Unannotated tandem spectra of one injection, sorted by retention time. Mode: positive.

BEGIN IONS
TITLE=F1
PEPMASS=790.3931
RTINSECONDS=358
115.0845 19
120.0787 36
129.1001 68
147.0435 25
173.1280 28
217.1325 65
245.1293 100
251.1030 40
265.1533 41
279.0982 25
345.2061 22
362.2085 18
509.2748 28
510.2772 20
577.7720 19
583.2922 19
584.7876 23
585.2722 22
658.8085 20
707.8521 20
708.3685 19
790.3858 28
END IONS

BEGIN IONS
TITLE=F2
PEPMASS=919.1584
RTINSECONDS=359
129.1004 55
136.0769 21
143.1166 16
171.1100 22
183.1492 45
187.0703 17
201.1222 12
211.1417 19
212.1037 14
218.1503 38
245.1266 20
331.2305 23
346.0868 17
401.1642 13
463.1011 23
604.3487 14
681.8320 13
759.3044 13
821.4883 15
913.4700 15
913.8329 18
919.1541 100
END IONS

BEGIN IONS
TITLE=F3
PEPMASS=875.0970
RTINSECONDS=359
129.1024 22
148.0585 34
186.0873 32
213.0864 18
241.0806 41
259.0916 100
299.1721 22
315.1300 28
388.1363 31
591.2247 26
696.3303 31
696.8297 18
704.3106 20
761.8535 46
762.3456 27
762.8484 20
818.3948 41
818.8997 24
867.9341 24
868.4340 28
871.9625 21
872.4727 29
END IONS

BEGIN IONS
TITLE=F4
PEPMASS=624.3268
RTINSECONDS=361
129.1020 5
173.1280 10
217.1329 6
245.1281 7
344.1955 5
393.9690 5
455.9847 4
477.9884 7
540.0051 15
558.0159 5
622.0280 100
END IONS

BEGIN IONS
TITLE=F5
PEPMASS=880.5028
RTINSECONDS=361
86.0975 3
118.0871 2
120.0801 5
129.1020 5
186.1231 2
211.1396 2
215.1039 2
224.1447 2
226.1156 4
245.1245 2
299.1748 2
315.1917 2
354.1864 2
356.1890 2
398.1600 2
442.2630 2
486.2627 2
561.2973 3
728.3873 2
735.2292 2
878.5042 3
880.5035 100
END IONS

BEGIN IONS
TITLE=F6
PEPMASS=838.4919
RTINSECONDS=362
102.0573 3
129.1024 5
136.0766 6
145.0502 3
163.0600 3
183.1494 3
185.1242 3
185.1617 3
187.1135 3
197.1297 3
200.1065 3
201.1215 4
217.1357 3
218.1470 2
229.1174 6
245.1290 3
279.0998 3
344.1930 4
410.2217 3
514.3125 3
821.4971 3
838.4926 100
END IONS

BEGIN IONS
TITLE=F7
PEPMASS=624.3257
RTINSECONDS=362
173.1291 4
245.1272 4
393.9703 5
475.9930 6
477.9883 8
540.0046 17
558.0161 7
622.0283 100
END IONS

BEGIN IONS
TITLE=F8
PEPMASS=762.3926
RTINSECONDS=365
86.0970 10
120.0803 13
147.1106 17
157.1326 100
185.1272 66
217.1335 46
219.1464 13
227.0666 14
243.1322 16
245.1295 45
246.1807 14
314.1728 22
342.0913 16
344.1956 32
345.1962 11
360.1037 23
393.2486 26
463.2717 11
491.2637 16
544.2245 15
736.4360 38
737.4450 11
END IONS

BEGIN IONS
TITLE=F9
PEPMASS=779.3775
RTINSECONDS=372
120.0803 26
129.1023 12
166.0841 24
173.1286 72
201.1232 24
217.1331 61
218.1399 10
219.1453 19
245.1285 100
246.1323 15
247.1443 10
265.1544 38
344.1978 34
345.2017 12
503.2289 9
509.2747 40
510.2751 16
517.2296 9
573.7659 12
574.2672 13
589.2094 18
736.2828 12
END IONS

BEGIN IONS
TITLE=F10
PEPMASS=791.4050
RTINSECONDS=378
84.0817 12
86.0985 17
120.0795 59
121.0839 18
129.1027 29
136.0753 20
166.0858 49
199.1034 11
217.1334 100
218.1365 23
219.1473 14
233.1671 12
245.1282 97
246.1280 15
263.1024 21
265.1538 59
344.1965 31
373.1677 16
509.2723 38
510.2763 16
589.2696 11
744.3815 12
END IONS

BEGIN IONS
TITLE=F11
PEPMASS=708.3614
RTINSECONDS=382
101.0727 25
118.0854 22
120.0794 66
183.1116 26
216.0965 24
226.0817 22
227.0667 25
228.1335 85
229.1180 73
240.0976 44
244.0926 76
246.1453 34
257.1223 27
276.1321 38
326.1700 100
340.1487 20
356.1916 28
357.1772 27
358.1343 38
404.1930 22
425.2401 27
440.2131 24
END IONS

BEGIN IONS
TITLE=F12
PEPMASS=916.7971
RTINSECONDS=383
86.0989 70
227.1713 23
228.1345 28
261.0920 29
301.1122 28
375.1382 26
414.1962 28
530.7399 38
539.2376 24
574.7578 38
616.3746 28
631.7748 47
673.3835 100
674.3886 32
761.8160 30
772.4548 52
773.4568 24
818.3582 27
874.8989 27
883.4793 25
900.5168 52
901.5227 30
END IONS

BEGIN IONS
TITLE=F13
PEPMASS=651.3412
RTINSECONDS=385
101.0735 24
120.0823 71
129.1002 22
145.0511 20
183.1115 20
183.1520 35
199.0695 26
215.1003 19
223.0675 19
228.1342 35
229.1176 45
240.0967 27
244.0896 43
246.1429 19
326.1715 100
328.1818 43
357.1853 21
397.2446 23
425.2439 19
426.2401 21
551.2578 31
569.2591 24
END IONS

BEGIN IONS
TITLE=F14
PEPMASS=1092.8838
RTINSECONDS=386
129.1027 30
197.1252 40
204.0891 28
244.0944 42
297.1159 25
315.1316 56
316.1270 32
414.1955 32
568.2645 26
673.3885 75
674.3952 27
896.3967 29
900.5154 100
901.5086 30
961.9290 38
962.9387 30
999.5837 57
1000.5878 66
1008.9619 25
1025.9542 32
1026.4415 31
1026.4647 40
END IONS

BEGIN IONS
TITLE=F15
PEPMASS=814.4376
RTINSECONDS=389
120.0808 49
146.0894 20
185.1658 22
212.1026 23
226.0793 23
228.1337 94
229.1186 100
240.0965 61
244.0911 39
246.1451 87
257.1217 39
276.1328 40
326.1712 42
356.1918 33
357.1805 46
358.1367 25
358.1773 20
425.2391 28
456.2397 35
521.2722 24
570.2858 28
634.3536 20
END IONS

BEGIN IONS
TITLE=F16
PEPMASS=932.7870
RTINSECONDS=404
86.0943 20
102.0542 19
147.1106 18
159.0788 17
224.0985 16
228.1373 20
242.1093 17
260.1979 16
317.0677 100
318.0729 18
343.1682 21
373.2790 16
375.1344 21
472.2002 17
479.1182 18
490.2142 20
491.2140 16
660.3895 48
661.3920 19
759.4543 20
771.2245 16
887.5190 28
END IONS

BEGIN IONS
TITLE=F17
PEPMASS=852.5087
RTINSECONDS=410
86.0930 7
103.0554 12
112.0229 8
116.0711 14
128.0496 6
136.0741 10
144.1072 6
147.1183 6
165.0997 8
221.1394 6
240.0979 6
255.1395 7
261.1421 6
263.1458 6
331.0960 6
570.4107 7
621.4073 6
653.6711 10
738.3776 8
849.1996 7
849.6921 7
852.5101 100
END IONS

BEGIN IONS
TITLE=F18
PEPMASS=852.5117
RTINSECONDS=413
110.0743 10
116.0697 8
120.0793 12
129.1025 9
136.0766 13
142.1186 8
165.1354 8
174.0945 8
187.1417 9
273.1167 9
334.7748 10
411.1822 10
505.3327 8
671.8784 10
794.6428 8
816.6867 8
820.9540 9
832.0262 9
849.5878 8
850.4672 8
850.7369 9
852.5114 100
END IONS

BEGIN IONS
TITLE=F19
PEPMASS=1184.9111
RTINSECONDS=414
147.1123 41
228.1337 39
258.1105 20
260.1968 24
261.0898 24
315.1302 21
373.2784 24
375.1353 27
474.3266 45
542.2557 38
638.3125 27
655.3416 43
660.3877 90
661.3954 26
756.3883 21
759.4548 33
760.4622 26
887.5148 100
888.5206 37
986.5791 51
987.5972 44
1100.6780 29
END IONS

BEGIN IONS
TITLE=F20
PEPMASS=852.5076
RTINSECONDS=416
86.0948 8
115.0951 9
116.0710 21
120.0806 21
132.0127 8
154.1755 11
171.1112 9
173.1015 8
187.1479 12
212.1029 11
229.0875 9
237.1369 10
265.1252 9
353.2604 8
359.2651 9
465.1613 8
523.2284 10
591.2691 8
708.1380 8
727.6842 10
829.7258 18
852.5141 100
END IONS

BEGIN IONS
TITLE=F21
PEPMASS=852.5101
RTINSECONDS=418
102.0545 10
120.0775 12
136.0719 12
143.1225 8
148.0457 8
183.1555 8
201.1063 9
204.8199 8
210.0864 8
244.1258 8
261.1516 8
297.1678 9
351.1408 10
421.1765 9
495.0513 9
608.7878 8
644.0021 8
733.9354 9
752.7897 8
755.8587 9
828.9257 8
852.5078 100
END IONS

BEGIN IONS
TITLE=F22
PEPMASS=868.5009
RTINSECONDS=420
96.0492 17
116.0717 14
133.1070 16
136.0724 25
170.9032 13
177.1113 23
189.0796 11
214.0911 15
217.0822 11
229.1565 15
231.1152 22
234.1488 11
240.1409 12
245.1109 13
377.1926 13
469.3283 14
670.3224 12
709.4031 12
727.9308 14
735.4714 12
866.7877 12
868.5010 100
END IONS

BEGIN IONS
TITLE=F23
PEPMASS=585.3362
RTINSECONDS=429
99.0460 5
102.0907 6
115.0366 9
123.1163 20
129.1009 6
159.0668 13
162.0803 6
176.0894 7
202.1095 10
205.9854 5
207.1079 8
216.1226 100
217.1257 12
227.1306 5
243.1359 5
282.0073 6
298.1991 7
324.2164 10
371.2162 9
409.1582 5
567.2662 5
585.3377 18
END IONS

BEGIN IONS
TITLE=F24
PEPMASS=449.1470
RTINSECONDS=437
83.0509 13
91.0604 15
105.0693 12
112.0921 12
141.0655 13
151.0155 16
163.0157 16
164.9246 12
171.9860 12
175.0112 14
211.1249 12
245.0398 13
253.1801 10
256.1563 11
260.9869 14
285.1744 11
294.0667 11
337.0221 100
338.0287 20
345.2523 11
393.0848 73
394.0902 16
END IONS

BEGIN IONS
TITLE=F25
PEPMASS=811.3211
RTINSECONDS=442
120.0828 5
136.0795 6
177.0995 7
409.1615 100
410.1664 12
411.1644 5
425.1453 85
426.1568 28
427.1302 8
END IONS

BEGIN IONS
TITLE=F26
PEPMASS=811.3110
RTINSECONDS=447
103.0553 5
116.0698 5
119.0492 5
129.1006 4
164.9335 5
257.1441 4
265.1165 4
340.2171 4
376.0966 4
409.1588 10
425.1330 100
426.1360 26
427.1306 12
522.1235 4
526.2525 4
559.1075 5
650.6188 5
734.9967 4
END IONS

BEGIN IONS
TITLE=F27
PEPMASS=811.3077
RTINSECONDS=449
84.0772 10
116.0678 43
120.0825 20
136.0751 12
165.1021 12
173.0962 10
209.1479 11
213.1582 11
244.0885 16
409.1680 13
410.1656 14
411.1536 13
425.1348 100
426.1390 21
616.2823 12
631.1145 10
651.3342 14
674.3540 11
700.3495 11
709.9874 10
740.9005 10
800.0714 10
END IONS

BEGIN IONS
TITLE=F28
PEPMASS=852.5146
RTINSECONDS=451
116.0723 29
120.0834 17
126.1262 10
136.0717 16
229.9628 10
246.1243 10
264.1433 10
401.4905 12
499.3117 10
552.7410 10
567.2564 10
642.2068 10
642.7057 10
644.8094 10
663.9846 10
708.4709 10
746.3549 11
770.9219 12
822.5034 12
835.4471 10
840.0453 10
852.5067 100
END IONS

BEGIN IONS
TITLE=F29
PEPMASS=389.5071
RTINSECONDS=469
91.0571 23
97.0633 12
98.9866 14
105.0728 23
112.9888 11
117.9584 10
119.0490 100
120.0534 25
121.0951 10
147.1185 11
149.0244 26
159.0124 13
175.0158 98
178.9798 15
187.0069 10
193.0262 14
227.0415 11
231.0766 15
245.0962 12
275.0662 26
331.1317 58
332.1312 18
END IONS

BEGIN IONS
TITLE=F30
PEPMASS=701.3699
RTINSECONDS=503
120.0776 9
136.0756 8
149.1388 10
185.0439 9
198.1396 9
198.9830 9
215.1017 8
216.1323 9
232.0904 8
245.0524 7
262.0069 7
276.1379 8
317.0580 10
431.2578 8
453.4536 8
528.0785 8
539.3209 19
540.3347 8
578.0095 7
645.0215 7
656.3624 9
701.3707 100
END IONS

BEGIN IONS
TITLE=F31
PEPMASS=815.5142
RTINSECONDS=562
96.9301 5
120.0820 4
133.0890 4
134.0860 4
147.1013 4
149.1024 6
221.1303 4
237.1216 5
246.1556 5
274.2184 4
392.3166 4
420.7155 4
522.2464 5
541.8613 3
544.9947 4
595.9778 4
630.0212 3
637.3639 4
793.8409 5
801.2868 4
813.5640 4
815.5121 100
END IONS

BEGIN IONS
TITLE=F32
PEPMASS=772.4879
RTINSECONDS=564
129.0979 5
136.0767 5
171.0592 4
172.0827 9
183.1442 5
194.9952 4
214.1202 5
226.1435 4
262.9895 5
310.9382 4
329.1919 6
352.8419 4
367.9549 5
416.9190 6
419.9247 6
493.1729 5
505.8466 5
520.8569 5
678.8538 5
706.4986 5
759.0601 5
772.4857 100
END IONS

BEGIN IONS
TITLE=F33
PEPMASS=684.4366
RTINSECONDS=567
135.0848 4
159.0976 4
193.1228 4
203.0425 3
204.9736 5
248.2251 4
303.2346 4
407.1881 4
476.9359 5
477.9847 6
524.0793 3
543.8210 5
558.0270 5
620.2725 4
622.0291 67
623.0401 8
624.0142 4
628.5100 4
639.2428 4
641.4214 3
680.3364 5
684.4385 100
END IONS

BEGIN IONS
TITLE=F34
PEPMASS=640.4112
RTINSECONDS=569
135.0271 3
141.0604 3
148.0821 3
155.0631 4
186.0825 2
215.0976 3
243.1132 2
244.1259 2
248.1030 3
273.1560 3
293.8422 2
299.1180 2
315.9651 2
368.1114 2
375.1796 2
443.0059 2
479.0486 2
513.2884 4
553.2973 2
589.2934 3
631.0948 2
640.4087 100
END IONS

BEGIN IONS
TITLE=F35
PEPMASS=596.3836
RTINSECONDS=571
108.0869 3
120.0863 3
162.8818 4
178.1289 4
184.8980 3
204.9224 4
217.1187 4
265.0443 5
265.9028 3
274.9070 3
282.9764 3
310.3145 3
331.1699 4
375.1988 3
378.6538 3
445.0840 3
505.2476 4
509.2588 4
510.2701 5
594.1154 3
594.8232 4
596.3848 100
END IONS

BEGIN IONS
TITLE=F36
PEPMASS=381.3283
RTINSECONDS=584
88.9519 9
111.0377 22
112.0400 11
125.0767 9
127.0313 28
129.0467 49
130.0530 10
139.9979 12
145.0402 12
157.0502 10
163.0621 10
176.1151 10
195.1230 16
203.0538 12
225.1519 13
344.8429 10
359.2689 11
363.3238 24
364.3161 14
365.3112 10
376.2279 9
381.3275 100
END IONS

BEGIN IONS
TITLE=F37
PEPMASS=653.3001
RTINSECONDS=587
123.1143 6
132.0950 6
137.0978 9
148.1160 6
165.0903 14
192.0385 11
217.0953 6
227.1523 6
485.1189 7
523.1861 13
541.1756 24
542.1716 10
551.2340 8
579.2352 16
580.2269 8
596.2283 12
597.2391 32
598.2385 6
599.2502 7
600.3498 6
636.3024 6
653.3000 100
END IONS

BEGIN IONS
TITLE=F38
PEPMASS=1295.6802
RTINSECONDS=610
126.0558 9
136.1151 8
162.0730 13
163.0594 10
164.0664 8
261.0333 37
263.0506 9
324.1277 10
536.5007 100
537.5067 55
538.5178 17
540.5011 7
598.1346 39
599.1342 8
760.1958 14
760.4955 7
997.7049 10
1106.2047 7
1133.6498 14
1134.6207 14
1135.6112 8
1295.6938 17
END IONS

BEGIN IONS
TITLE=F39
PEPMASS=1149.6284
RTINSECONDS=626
162.0749 14
261.0348 23
280.2602 6
298.2733 8
552.4974 100
553.5012 36
554.5051 8
598.1378 17
1149.6338 19
END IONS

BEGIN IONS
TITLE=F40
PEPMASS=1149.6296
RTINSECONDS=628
162.0771 23
261.0362 28
552.4984 100
553.5006 49
554.5048 6
598.1353 18
599.1343 6
1149.6287 22
END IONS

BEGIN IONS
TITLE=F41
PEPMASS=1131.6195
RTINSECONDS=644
119.0905 14
126.0526 11
162.0742 43
162.1316 12
261.0369 32
262.2502 29
262.2935 10
272.3416 9
437.0702 12
482.3006 9
494.9276 10
516.4780 62
517.4794 18
534.4077 11
534.4874 100
535.4896 49
536.3768 9
536.4928 16
598.1394 32
777.5242 12
952.5343 14
1131.6179 27
END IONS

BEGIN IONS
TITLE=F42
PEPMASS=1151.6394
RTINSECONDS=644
144.0689 5
153.0542 5
162.0737 22
203.0510 6
261.0335 16
282.2785 7
300.2902 4
362.8733 6
552.3722 5
553.4428 5
554.5105 100
554.6726 6
555.5120 28
556.5276 13
558.5908 5
598.1376 18
598.2810 8
599.1432 8
620.1066 7
621.0947 6
899.9692 5
1151.6460 18
END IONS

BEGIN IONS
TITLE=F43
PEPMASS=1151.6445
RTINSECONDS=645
162.0746 16
261.0356 18
262.0433 4
282.2796 6
554.5137 100
555.5172 47
556.5170 14
598.1365 16
1151.6394 15
END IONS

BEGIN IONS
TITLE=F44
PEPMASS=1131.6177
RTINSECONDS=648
162.0759 30
261.0353 36
262.2525 35
263.2529 7
516.4764 55
517.4819 27
534.4877 100
535.4890 48
536.4925 8
598.1363 32
599.1433 8
776.5103 8
952.5351 11
953.5421 7
1131.6152 27
END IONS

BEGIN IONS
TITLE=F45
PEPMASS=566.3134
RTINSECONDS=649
84.0554 5
94.0643 7
98.9857 8
109.0278 5
119.0878 6
127.0427 6
133.0987 4
144.0657 7
162.0763 22
245.2245 7
261.0374 16
262.2524 100
263.2569 23
264.2650 4
272.2570 6
296.2609 10
310.3278 4
350.3032 6
516.4739 24
517.4780 12
534.4833 7
535.4855 5
END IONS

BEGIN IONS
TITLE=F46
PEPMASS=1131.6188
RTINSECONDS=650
162.0764 26
261.0374 43
262.0395 4
262.2528 38
263.2521 9
264.2635 5
292.2628 5
296.2604 6
516.4756 54
517.4792 23
518.4871 6
534.4862 100
535.4906 42
536.4915 5
598.1373 24
599.1428 11
776.5059 14
952.5374 14
953.5536 11
954.5374 4
1131.6154 32
END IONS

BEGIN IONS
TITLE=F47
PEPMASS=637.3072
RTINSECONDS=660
147.1143 8
175.0161 6
239.0516 5
260.9974 6
302.8158 4
337.0204 30
338.0261 6
387.9183 6
393.0878 26
394.0874 7
469.1118 9
525.1771 29
526.1823 10
581.1309 5
581.2432 100
581.3524 5
582.2441 27
583.2446 9
637.3055 39
END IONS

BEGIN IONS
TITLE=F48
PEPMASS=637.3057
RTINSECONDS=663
147.1164 10
239.0471 5
337.0237 41
338.0273 4
393.0863 40
394.0879 8
469.1162 9
525.1793 39
526.1829 10
581.2428 100
582.2454 27
583.2491 6
637.3057 33
END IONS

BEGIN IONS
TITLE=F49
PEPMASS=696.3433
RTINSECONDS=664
117.0682 6
119.0841 6
144.0619 6
147.1199 9
295.1151 5
322.2593 6
337.0264 13
337.3921 5
391.1561 6
393.0904 14
394.0783 5
525.1836 11
581.2409 60
582.2434 16
583.2445 6
637.3034 40
638.3118 15
639.3306 7
659.2853 100
659.5224 5
660.2890 6
677.2997 6
END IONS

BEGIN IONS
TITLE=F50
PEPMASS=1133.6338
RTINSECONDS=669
93.0699 9
95.0813 9
126.0594 9
144.0745 12
162.0765 49
261.0370 21
262.0366 10
264.2695 38
265.2765 9
296.2545 17
338.1091 13
518.4911 65
519.4957 25
536.5016 100
537.5050 54
538.5068 12
598.1425 43
599.1430 10
778.5297 12
954.5547 13
955.5734 10
1133.6332 34
END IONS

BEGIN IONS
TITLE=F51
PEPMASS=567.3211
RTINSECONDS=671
93.0739 14
95.0813 10
97.0301 16
98.9867 14
126.0549 11
162.0763 14
162.9124 11
163.0800 9
169.0550 9
261.0349 23
264.2692 100
265.2708 35
282.2778 17
303.0651 12
308.0317 9
310.3053 25
489.4888 13
500.4776 11
518.4907 27
519.5023 18
529.2770 10
536.5004 15
END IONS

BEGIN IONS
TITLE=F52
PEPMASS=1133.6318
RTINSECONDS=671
127.0481 8
145.0564 16
162.0748 27
261.0355 40
261.0811 8
264.2699 25
296.2623 16
332.8407 9
518.4916 49
519.4948 17
536.3726 10
536.5013 100
537.5042 43
537.6443 8
538.5040 16
598.1299 33
599.1362 14
778.5399 11
894.9782 8
954.5532 19
975.9887 10
1133.6338 32
END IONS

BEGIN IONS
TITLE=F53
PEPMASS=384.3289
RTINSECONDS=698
111.0380 9
115.9842 6
118.0879 12
128.0292 11
158.9848 7
160.9690 7
166.0513 9
188.9729 8
199.1037 6
200.0700 7
274.8872 7
297.1575 6
303.8927 7
310.8120 10
319.1255 7
323.9423 6
325.1566 8
327.8512 6
329.3217 6
346.2732 7
382.3301 15
384.3272 100
END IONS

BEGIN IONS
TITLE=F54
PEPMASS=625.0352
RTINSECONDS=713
393.9702 4
455.9903 5
475.9911 4
477.9904 9
540.0049 20
558.0176 4
622.0287 100
623.0317 38
END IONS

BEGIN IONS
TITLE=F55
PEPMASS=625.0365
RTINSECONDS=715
477.9883 7
540.0074 17
541.0107 6
558.0175 6
622.0287 100
623.0314 38
END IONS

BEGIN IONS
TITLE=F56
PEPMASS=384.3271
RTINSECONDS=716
96.0883 7
117.0252 12
127.0951 9
130.0441 7
140.0639 6
154.9469 6
162.0557 8
164.8571 6
170.9813 6
187.9931 6
193.8919 6
199.0702 6
203.0482 7
221.0596 8
225.1461 6
317.2283 6
343.8432 7
344.3429 10
351.2865 6
380.7113 6
382.3334 10
384.3273 100
END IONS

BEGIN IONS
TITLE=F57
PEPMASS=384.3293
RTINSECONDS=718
91.0230 7
111.0423 5
113.0227 8
114.0205 7
118.9843 6
130.0531 9
132.0448 6
147.0315 6
147.0725 7
148.0410 6
156.1024 8
223.0744 6
226.1228 6
230.1199 6
234.1581 6
271.1422 5
329.9105 6
334.7895 5
367.0367 6
378.1667 6
381.3418 5
384.3289 100
END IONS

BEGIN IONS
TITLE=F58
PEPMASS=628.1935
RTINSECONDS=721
149.0449 27
207.0282 15
223.0628 55
224.0613 15
225.0408 47
226.0410 12
266.9975 23
281.0511 27
282.0583 12
285.0088 43
297.0847 11
299.0604 52
300.0630 14
301.0614 12
341.0175 21
355.0701 100
356.0745 50
357.0690 15
359.0262 18
360.0247 16
371.0997 23
372.1058 20
END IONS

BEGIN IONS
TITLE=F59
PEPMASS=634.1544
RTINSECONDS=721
145.9149 22
169.1274 21
223.0684 20
225.0444 28
225.0701 20
226.0576 25
283.0432 24
287.0078 19
288.0140 24
299.0604 21
345.0105 32
355.0957 19
356.0653 20
357.0651 47
358.1092 22
359.0536 30
359.2276 21
375.0951 20
431.0890 22
457.1112 20
630.4460 21
634.1539 100
END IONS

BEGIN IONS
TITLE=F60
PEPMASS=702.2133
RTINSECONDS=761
103.0109 17
149.0455 14
223.0634 39
225.0457 18
266.9953 28
270.9783 17
281.0504 25
282.0490 13
285.0074 28
286.0133 16
297.0735 14
299.0600 82
341.0161 26
355.0678 100
356.0681 25
357.0672 15
359.0256 38
359.1107 13
360.0280 15
371.1057 18
429.0898 18
431.0903 13
END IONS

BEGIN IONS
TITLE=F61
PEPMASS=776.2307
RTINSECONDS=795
149.0451 23
167.0504 17
207.0307 20
223.0641 33
224.0685 19
225.0395 24
266.9987 16
281.0491 23
285.0119 33
299.0605 33
341.0183 35
342.0128 18
355.0695 100
356.0714 27
357.0721 38
359.0259 42
371.1028 45
372.1017 22
373.0933 17
415.0298 16
429.0854 29
446.1249 17
END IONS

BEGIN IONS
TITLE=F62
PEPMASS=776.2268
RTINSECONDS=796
167.0553 10
207.0308 10
223.0630 30
225.0425 23
239.1057 10
267.0064 10
281.0504 19
285.0065 28
299.0655 18
300.0595 12
341.0150 17
355.0671 100
356.0692 33
356.1323 9
357.0624 17
359.0287 40
360.0388 13
361.0257 9
371.1032 22
429.0907 19
430.0945 9
431.0803 14
END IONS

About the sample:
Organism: Solanum tuberosum
Mass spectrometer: maXis Impact
Preparation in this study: Potato samples processed by six cooking methods, extracted, 5 ul injected on C18 reversed-phase UHPLC, Bruker maXis Impact, positive-mode LC-MS/MS.
This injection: material: potato tuber; treatment: Baked; method: C18 reversed-phase, positive polarity, maXis Impact; flesh color: Purple; strain: All Blue
Data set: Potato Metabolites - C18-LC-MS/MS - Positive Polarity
